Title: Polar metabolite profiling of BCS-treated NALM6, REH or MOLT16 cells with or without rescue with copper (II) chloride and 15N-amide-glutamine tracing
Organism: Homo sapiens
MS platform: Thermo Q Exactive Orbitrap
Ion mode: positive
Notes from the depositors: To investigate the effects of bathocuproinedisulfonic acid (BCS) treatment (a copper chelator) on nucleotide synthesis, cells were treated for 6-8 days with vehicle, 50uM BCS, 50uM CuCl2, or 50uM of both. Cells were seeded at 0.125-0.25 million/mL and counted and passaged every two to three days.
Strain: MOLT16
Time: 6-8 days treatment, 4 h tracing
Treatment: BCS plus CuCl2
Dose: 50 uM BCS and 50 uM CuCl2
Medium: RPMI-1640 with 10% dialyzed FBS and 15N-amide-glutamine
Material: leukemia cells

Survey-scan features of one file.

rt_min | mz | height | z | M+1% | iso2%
11.13 | 130.098 | 8.6e5 | - | - | -
11.13 | 119.082 | 6.4e5 | - | - | -
11.13 | 99.055 | 6.2e5 | - | - | -
11.13 | 89.071 | 5.8e5 | - | - | -
11.13 | 97.076 | 4.6e5 | - | - | -
11.13 | 114.066 | 4.3e5 | - | - | -
11.13 | 113.071 | 4.1e5 | - | - | -
11.13 | 76.039 | 3.5e5 | - | - | -
11.13 | 74.060 | 3.4e5 | - | - | -
11.13 | 111.067 | 3.3e5 | - | - | -
11.13 | 99.092 | 3.3e5 | - | - | -
11.13 | 97.064 | 3.0e5 | - | - | -
11.13 | 115.087 | 2.9e5 | - | - | -
11.13 | 72.068 | 2.6e5 | - | - | -
11.13 | 109.076 | 2.5e5 | - | - | -
11.13 | 100.087 | 2.0e5 | - | - | -
11.13 | 84.056 | 1.8e5 | - | - | -
11.13 | 146.093 | 1.2e5 | - | - | -
11.13 | 96.068 | 1.2e5 | - | - | -
11.13 | 71.061 | 1.2e5 | - | - | -
11.13 | 164.103 | 1.2e5 | - | - | -
11.13 | 241.067 | 1.2e5 | - | - | -
11.13 | 252.071 | 1.2e5 | - | - | -
11.13 | 120.056 | 8.7e4 | - | - | -
11.13 | 217.082 | 8.5e4 | - | - | -
11.16 | 291.129 | 5.3e5 | - | - | -
11.16 | 442.062 | 3.8e5 | - | - | -
11.16 | 479.114 | 1.7e5 | - | - | -
11.16 | 406.005 | 1.2e5 | - | - | -
11.16 | 663.452 | 1.1e5 | - | - | -
11.16 | 753.965 | 9.7e4 | - | - | -
11.16 | 591.007 | 9.3e4 | - | - | -
11.18 | 334.089 | 6.7e5 | 1 | 11 | -
11.18 | 200.041 | 2.0e5 | - | - | -
11.18 | 348.069 | 1.6e5 | - | - | -
11.21 | 551.954 | 1.4e5 | - | - | -
11.21 | 314.107 | 1.3e5 | - | - | -
11.21 | 444.078 | 8.3e4 | - | - | -
11.23 | 759.969 | 3.5e5 | - | - | -
11.23 | 561.921 | 3.4e5 | - | - | -
